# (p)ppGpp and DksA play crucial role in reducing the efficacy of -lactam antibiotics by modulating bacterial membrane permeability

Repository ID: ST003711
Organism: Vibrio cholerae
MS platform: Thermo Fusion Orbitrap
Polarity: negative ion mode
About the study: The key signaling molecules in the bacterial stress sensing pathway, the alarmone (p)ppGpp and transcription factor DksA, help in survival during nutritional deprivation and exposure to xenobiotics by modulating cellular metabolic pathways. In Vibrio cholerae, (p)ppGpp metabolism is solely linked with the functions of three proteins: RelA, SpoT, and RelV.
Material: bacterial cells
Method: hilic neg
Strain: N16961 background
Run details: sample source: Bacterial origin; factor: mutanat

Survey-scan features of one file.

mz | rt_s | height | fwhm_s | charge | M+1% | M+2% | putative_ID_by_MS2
156.9907 | 186 | 8.2e5 | 37 | - | - | - |
300.1818 | 186 | 4.2e5 | 7 | 1 | 15 | - | C15H26NO5-
254.0802 | 186 | 2.5e5 | 7 | - | - | - | C9H17NO5 [M+Cl]-
256.0772 | 186 | 8.1e4 | 7 | - | - | - |
231.1351 | 186 | 8.0e4 | 7 | - | - | - | C10H19N2O4-
177.0402 | 187 | 7.6e5 | 7 | 1 | 6 | - | 2-keto-3-deoxy-d-gluconic acid, C6H10O6 [M-H]-
110.0358 | 187 | 2.5e5 | 12 | 1 | 4 | 2 |
75.0086 | 187 | 1.4e5 | 11 | - | - | - |
188.0928 | 187 | 1.3e5 | 7 | - | - | - |
87.0085 | 187 | 1.3e5 | 7 | - | - | - |
101.0606 | 187 | 6.7e4 | 41 | 1 | 8 | - |
158.9888 | 187 | 6.2e4 | 37 | - | - | - |
105.0190 | 189 | 1.7e5 | 5 | - | - | - | C3H5O4-
232.0829 | 189 | 1.4e5 | 7 | - | - | - | C9H14NO6-
211.0014 | 189 | 1.2e5 | 7 | - | - | - |
193.0717 | 189 | 9.3e4 | 7 | - | - | - | C7H13O6-
128.0345 | 189 | 9.0e4 | 5 | - | - | - |
217.1196 | 189 | 8.2e4 | 7 | - | - | - |
165.0225 | 191 | 1.0e5 | 7 | - | - | - | C5H9O4S-
199.0724 | 191 | 9.9e4 | 7 | - | - | - |
87.0086 | 193 | 1.1e5 | 12 | - | - | - |
136.8916 | 193 | 6.6e4 | 50 | - | - | - |
89.0242 | 195 | 1.2e5 | 44 | - | - | - | C3H5O3-
135.0297 | 195 | 5.8e4 | 14 | - | - | - |
128.0352 | 196 | 1.4e6 | 12 | 1 | 5 | 1 |
201.9679 | 196 | 8.5e4 | 12 | - | - | - |
719.4874 | 200 | 3.8e5 | 7 | 1 | 42 | 9 | PG 32:1, C38H73O10P [M-H]-
283.2644 | 200 | 2.9e5 | 199 | - | - | - |
325.1844 | 200 | 2.2e5 | 7 | 1 | 21 | - |
187.0975 | 200 | 2.1e5 | 11 | 1 | 8 | - | C9H15O4-
374.2451 | 200 | 2.0e5 | 7 | 1 | 21 | - |
434.2662 | 200 | 2.0e5 | 7 | 1 | 20 | - |
745.5030 | 200 | 2.0e5 | 7 | 1 | 43 | - | PG 34:2, C40H75O10P [M-H]-
339.2001 | 200 | 1.6e5 | 7 | - | - | - |
311.1688 | 200 | 1.6e5 | 7 | - | - | - |
717.4716 | 200 | 1.3e5 | 7 | 1 | 47 | - |
257.1508 | 200 | 9.6e4 | 9 | 1 | 13 | - |
265.1481 | 200 | 8.1e4 | 7 | - | - | - |
420.2507 | 200 | 7.8e4 | 7 | - | - | - |
389.2911 | 200 | 7.1e4 | 7 | 1 | 19 | - |
